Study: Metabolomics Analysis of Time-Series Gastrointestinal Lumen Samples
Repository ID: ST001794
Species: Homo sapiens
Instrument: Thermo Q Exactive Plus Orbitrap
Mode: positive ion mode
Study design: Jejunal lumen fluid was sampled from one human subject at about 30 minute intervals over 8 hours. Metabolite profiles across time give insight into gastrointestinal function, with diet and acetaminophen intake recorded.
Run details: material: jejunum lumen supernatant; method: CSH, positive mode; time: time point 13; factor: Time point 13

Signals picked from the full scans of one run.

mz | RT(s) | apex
214.958 | 5 | 1.2e5
135.102 | 6 | 5.8e5
139.124 | 7 | 5.1e5
214.068 | 9 | 1.7e5
214.145 | 11 | 3.7e5
214.113 | 12 | 1.3e5
214.103 | 15 | 8.0e5
214.151 | 15 | 4.0e5
214.110 | 15 | 1.9e5
214.068 | 16 | 1.3e5
139.124 | 17 | 5.2e5
146.981 | 17 | 1.4e5
214.071 | 18 | 2.1e5
135.102 | 18 | 5.8e5
214.031 | 19 | 3.8e5
146.981 | 21 | 1.2e5
135.102 | 21 | 5.5e5
139.124 | 22 | 4.9e5
232.029 | 23 | 6.8e5
434.077 | 23 | 5.5e5
214.034 | 23 | 4.2e5
236.169 | 23 | 3.6e5
689.214 | 23 | 2.9e5
522.205 | 23 | 8.6e5
276.145 | 23 | 5.2e5
147.077 | 23 | 4.8e5
280.140 | 23 | 4.8e5
565.158 | 23 | 4.7e5
325.114 | 23 | 4.3e5
528.301 | 23 | 4.3e5
258.099 | 23 | 3.9e5
439.144 | 23 | 3.7e5
342.142 | 23 | 3.7e5
328.140 | 23 | 2.6e5
288.109 | 23 | 1.7e5
189.124 | 23 | 1.6e5
166.073 | 23 | 6.8e5
163.040 | 23 | 5.9e5
593.244 | 23 | 4.7e5
230.104 | 23 | 4.5e5
254.103 | 23 | 4.1e5
224.114 | 23 | 3.8e5
369.119 | 23 | 3.7e5
434.145 | 23 | 3.6e5
279.135 | 23 | 3.5e5
242.103 | 23 | 3.3e5
177.055 | 23 | 3.1e5
256.119 | 23 | 3.1e5
274.109 | 23 | 3.0e5
206.103 | 23 | 2.8e5
316.140 | 23 | 2.7e5
200.093 | 23 | 2.7e5
342.156 | 23 | 2.6e5
165.055 | 23 | 2.4e5
355.104 | 23 | 2.4e5
272.114 | 23 | 2.4e5
147.045 | 23 | 2.3e5
129.066 | 23 | 2.3e5
302.124 | 23 | 1.9e5
354.119 | 23 | 1.7e5
337.093 | 23 | 1.6e5
127.040 | 23 | 1.5e5
334.130 | 23 | 1.5e5
248.092 | 23 | 1.5e5
273.146 | 23 | 1.4e5
217.069 | 24 | 7.7e5
317.086 | 24 | 7.6e5
144.103 | 24 | 6.8e5
246.096 | 24 | 5.6e5
498.262 | 24 | 4.8e5
438.241 | 24 | 4.4e5
413.203 | 24 | 4.3e5
245.076 | 24 | 4.3e5
391.102 | 24 | 3.7e5
237.086 | 24 | 3.6e5
296.171 | 24 | 3.2e5
412.211 | 24 | 2.8e5
289.092 | 24 | 2.6e5
270.097 | 24 | 2.4e5
343.102 | 24 | 2.4e5
283.080 | 24 | 2.3e5
282.121 | 24 | 2.2e5
462.215 | 24 | 2.1e5
368.135 | 24 | 2.0e5
339.108 | 24 | 1.9e5
490.173 | 24 | 1.8e5
448.198 | 24 | 1.7e5
323.123 | 24 | 1.6e5
450.163 | 24 | 1.3e5
295.129 | 24 | 1.3e5
140.069 | 24 | 7.3e5
241.205 | 24 | 6.9e5
241.156 | 24 | 6.9e5
252.086 | 24 | 6.2e5
187.109 | 24 | 5.5e5
273.123 | 24 | 5.1e5
231.085 | 24 | 4.9e5
291.146 | 24 | 4.8e5
374.282 | 24 | 4.3e5
171.114 | 24 | 4.2e5
218.152 | 24 | 3.9e5
229.069 | 24 | 3.9e5
410.203 | 24 | 3.6e5
157.084 | 24 | 3.2e5
273.135 | 24 | 3.2e5
243.135 | 24 | 2.8e5
225.124 | 24 | 2.7e5
337.188 | 24 | 2.7e5
204.124 | 24 | 2.6e5
317.123 | 24 | 2.3e5
293.113 | 24 | 2.2e5
264.134 | 24 | 2.0e5
143.082 | 24 | 1.9e5
201.124 | 24 | 1.8e5
215.104 | 24 | 1.8e5
218.140 | 24 | 1.8e5
295.167 | 24 | 1.7e5
333.157 | 24 | 1.6e5
228.124 | 24 | 1.5e5
168.066 | 24 | 1.4e5
212.093 | 24 | 1.3e5
314.161 | 24 | 1.3e5
176.067 | 25 | 8.7e5
120.081 | 25 | 8.3e5
213.125 | 25 | 8.2e5
256.177 | 25 | 7.9e5
152.023 | 25 | 7.4e5
234.136 | 25 | 7.0e5
300.203 | 25 | 6.8e5
192.160 | 25 | 6.6e5
154.087 | 25 | 6.4e5
208.098 | 25 | 6.0e5
174.150 | 25 | 5.7e5
245.101 | 25 | 5.4e5
146.118 | 25 | 5.2e5
136.076 | 25 | 5.1e5
280.156 | 25 | 4.9e5
226.143 | 25 | 4.7e5
244.134 | 25 | 4.7e5
233.080 | 25 | 4.7e5
283.176 | 25 | 4.6e5
125.072 | 25 | 4.5e5
185.129 | 25 | 4.3e5
222.114 | 25 | 4.3e5
232.098 | 25 | 4.2e5
226.109 | 25 | 4.1e5
215.140 | 25 | 4.0e5
168.103 | 25 | 3.9e5
335.173 | 25 | 3.7e5
344.230 | 25 | 3.6e5
314.140 | 25 | 3.5e5
218.082 | 25 | 3.5e5
218.119 | 25 | 3.4e5
224.129 | 25 | 3.4e5
209.130 | 25 | 3.3e5
235.120 | 25 | 3.3e5
153.067 | 25 | 3.3e5
326.170 | 25 | 3.1e5
246.113 | 25 | 3.0e5
251.139 | 25 | 3.0e5
301.120 | 25 | 3.0e5
388.256 | 25 | 2.8e5
264.145 | 25 | 2.7e5
248.129 | 25 | 2.7e5
206.119 | 25 | 2.6e5
238.108 | 25 | 2.6e5
302.141 | 25 | 2.5e5
223.109 | 25 | 2.4e5
224.093 | 25 | 2.4e5
260.129 | 25 | 2.4e5
253.118 | 25 | 2.3e5
139.051 | 25 | 2.2e5
255.135 | 25 | 2.2e5
262.109 | 25 | 2.2e5
185.093 | 25 | 2.2e5
208.134 | 25 | 2.1e5
252.124 | 25 | 2.1e5
196.134 | 25 | 2.1e5
183.114 | 25 | 2.1e5
236.129 | 25 | 2.1e5
267.135 | 25 | 2.0e5
204.066 | 25 | 1.9e5
232.134 | 25 | 1.9e5
237.125 | 25 | 1.9e5
282.144 | 25 | 1.8e5
194.082 | 25 | 1.8e5
432.282 | 25 | 1.8e5
198.113 | 25 | 1.7e5
280.119 | 25 | 1.7e5
226.120 | 25 | 1.7e5
284.208 | 25 | 1.6e5
292.119 | 25 | 1.6e5
308.161 | 25 | 1.6e5
310.130 | 25 | 1.6e5
241.119 | 25 | 1.6e5
275.140 | 25 | 1.5e5
304.119 | 25 | 1.4e5
288.145 | 25 | 1.4e5
278.103 | 25 | 1.4e5
212.104 | 25 | 1.4e5
268.119 | 25 | 1.3e5
294.135 | 25 | 1.3e5
266.103 | 25 | 1.2e5
296.160 | 25 | 1.2e5
446.183 | 25 | 1.2e5
150.092 | 25 | 8.5e5
138.092 | 25 | 7.4e5
168.124 | 25 | 6.7e5
258.113 | 25 | 5.4e5
212.150 | 25 | 4.1e5
178.123 | 25 | 4.1e5
196.156 | 25 | 4.0e5
190.087 | 25 | 3.7e5
206.082 | 25 | 3.2e5
240.182 | 25 | 2.9e5
192.103 | 25 | 2.9e5
246.135 | 25 | 2.4e5
176.108 | 25 | 2.2e5
170.082 | 25 | 2.2e5
234.114 | 25 | 2.1e5
178.087 | 25 | 1.9e5
123.056 | 25 | 1.5e5
176.071 | 26 | 7.6e5
248.036 | 26 | 3.5e5
200.075 | 26 | 4.5e5
249.159 | 26 | 2.4e5
175.120 | 26 | 2.0e5
299.149 | 26 | 1.6e5
283.153 | 27 | 8.6e5
581.369 | 27 | 7.9e5
210.111 | 27 | 7.8e5
188.108 | 27 | 6.8e5
329.176 | 27 | 5.6e5
351.135 | 27 | 5.1e5
158.118 | 27 | 4.6e5
496.312 | 27 | 4.5e5
492.282 | 27 | 4.1e5
197.129 | 27 | 3.6e5
225.111 | 27 | 3.6e5
352.234 | 27 | 3.6e5
575.322 | 27 | 3.4e5
385.197 | 27 | 3.4e5
144.081 | 27 | 3.4e5
494.297 | 27 | 3.2e5
432.224 | 27 | 3.0e5
464.249 | 27 | 2.9e5
591.318 | 27 | 2.8e5
215.126 | 27 | 2.8e5
272.129 | 27 | 2.8e5
288.125 | 27 | 2.6e5
285.133 | 27 | 2.5e5
300.124 | 27 | 2.5e5
507.293 | 27 | 2.3e5
340.261 | 27 | 2.3e5
746.399 | 27 | 2.2e5
217.099 | 27 | 2.2e5
284.130 | 27 | 2.2e5
331.166 | 27 | 2.2e5
541.278 | 27 | 2.0e5
276.124 | 27 | 1.9e5
269.138 | 27 | 1.8e5
285.124 | 27 | 1.7e5
236.093 | 27 | 1.6e5
332.151 | 27 | 1.5e5
395.229 | 27 | 1.4e5
346.167 | 27 | 1.3e5
298.109 | 27 | 1.3e5
411.202 | 27 | 1.3e5
135.102 | 27 | 8.5e5
226.054 | 27 | 8.3e5
453.346 | 27 | 8.0e5
181.073 | 27 | 7.9e5
170.118 | 27 | 7.7e5
561.341 | 27 | 7.6e5
577.338 | 27 | 7.5e5
491.230 | 27 | 6.1e5
188.129 | 27 | 6.0e5
193.144 | 27 | 5.6e5
217.192 | 27 | 5.4e5
595.350 | 27 | 5.0e5
155.107 | 27 | 4.9e5
360.193 | 27 | 4.3e5
235.181 | 27 | 4.2e5
593.334 | 27 | 4.2e5
183.102 | 27 | 4.2e5
367.130 | 27 | 4.2e5
214.146 | 27 | 4.1e5
475.294 | 27 | 3.8e5
318.183 | 27 | 3.8e5
166.123 | 27 | 3.3e5
597.365 | 27 | 3.2e5
203.140 | 27 | 3.1e5
202.087 | 27 | 3.1e5
331.188 | 27 | 3.1e5
342.240 | 27 | 3.0e5
211.145 | 27 | 3.0e5
200.108 | 27 | 2.9e5
208.044 | 27 | 2.8e5
306.229 | 27 | 2.7e5
290.161 | 27 | 2.6e5
559.328 | 27 | 2.5e5
153.092 | 27 | 2.3e5
354.102 | 27 | 2.2e5
519.296 | 27 | 2.2e5
242.151 | 27 | 2.2e5
316.119 | 27 | 2.2e5
318.135 | 27 | 2.1e5
309.182 | 27 | 2.1e5
154.123 | 27 | 2.1e5
184.134 | 27 | 2.1e5
314.219 | 27 | 2.1e5
238.143 | 27 | 2.1e5
311.234 | 27 | 2.1e5
142.123 | 27 | 2.0e5
264.124 | 27 | 2.0e5
260.151 | 27 | 2.0e5
302.151 | 27 | 1.9e5
380.118 | 27 | 1.9e5
270.192 | 27 | 1.9e5
330.135 | 27 | 1.9e5
202.145 | 27 | 1.8e5
306.135 | 27 | 1.8e5
289.120 | 27 | 1.8e5
165.092 | 27 | 1.8e5
452.289 | 27 | 1.8e5
328.156 | 27 | 1.8e5
320.151 | 27 | 1.8e5
278.162 | 27 | 1.7e5
245.130 | 27 | 1.7e5
144.175 | 27 | 1.6e5
257.187 | 27 | 1.6e5
286.109 | 27 | 1.6e5
286.145 | 27 | 1.6e5
328.119 | 27 | 1.6e5
340.156 | 27 | 1.5e5
304.156 | 27 | 1.5e5
326.140 | 27 | 1.5e5
312.124 | 27 | 1.5e5
551.324 | 27 | 1.5e5
270.114 | 27 | 1.4e5
207.139 | 27 | 1.4e5
274.145 | 27 | 1.4e5
330.338 | 27 | 1.4e5
326.209 | 27 | 1.4e5
370.166 | 27 | 1.3e5
277.156 | 27 | 1.3e5
478.267 | 27 | 1.3e5
356.151 | 27 | 1.3e5
219.114 | 27 | 1.2e5
199.182 | 27 | 1.2e5
270.219 | 28 | 4.7e5
217.155 | 28 | 3.3e5
233.187 | 28 | 3.1e5
216.160 | 28 | 3.0e5
411.287 | 28 | 2.8e5
169.087 | 28 | 2.6e5
259.203 | 28 | 2.6e5
123.117 | 28 | 2.1e5
342.135 | 28 | 2.0e5
274.166 | 28 | 1.9e5
304.213 | 28 | 1.5e5
344.151 | 28 | 1.5e5
388.177 | 28 | 1.4e5
243.171 | 28 | 1.3e5
310.203 | 28 | 8.1e5
186.150 | 28 | 7.3e5
325.250 | 28 | 6.6e5
300.218 | 28 | 4.8e5
198.150 | 28 | 4.4e5
381.146 | 28 | 3.7e5
485.328 | 28 | 3.6e5
167.107 | 28 | 3.1e5
415.319 | 28 | 2.5e5
246.171 | 28 | 2.5e5
330.229 | 28 | 2.3e5
515.318 | 28 | 2.3e5
288.182 | 28 | 2.1e5
332.208 | 28 | 1.6e5
137.097 | 28 | 1.5e5
251.186 | 29 | 7.9e5
1021.588 | 29 | 7.6e5
212.166 | 29 | 7.5e5
358.272 | 29 | 6.5e5
230.176 | 29 | 5.9e5
503.338 | 29 | 5.8e5
487.344 | 29 | 5.8e5
539.359 | 29 | 5.3e5
129.331 | 29 | 4.9e5
505.354 | 29 | 4.9e5
312.218 | 29 | 4.0e5
508.278 | 29 | 3.9e5
523.365 | 29 | 3.5e5
417.334 | 29 | 3.5e5
318.193 | 29 | 3.4e5
586.434 | 29 | 3.3e5
521.350 | 29 | 3.3e5
538.252 | 29 | 2.9e5
507.371 | 29 | 2.9e5
531.349 | 29 | 2.9e5
211.134 | 29 | 2.8e5
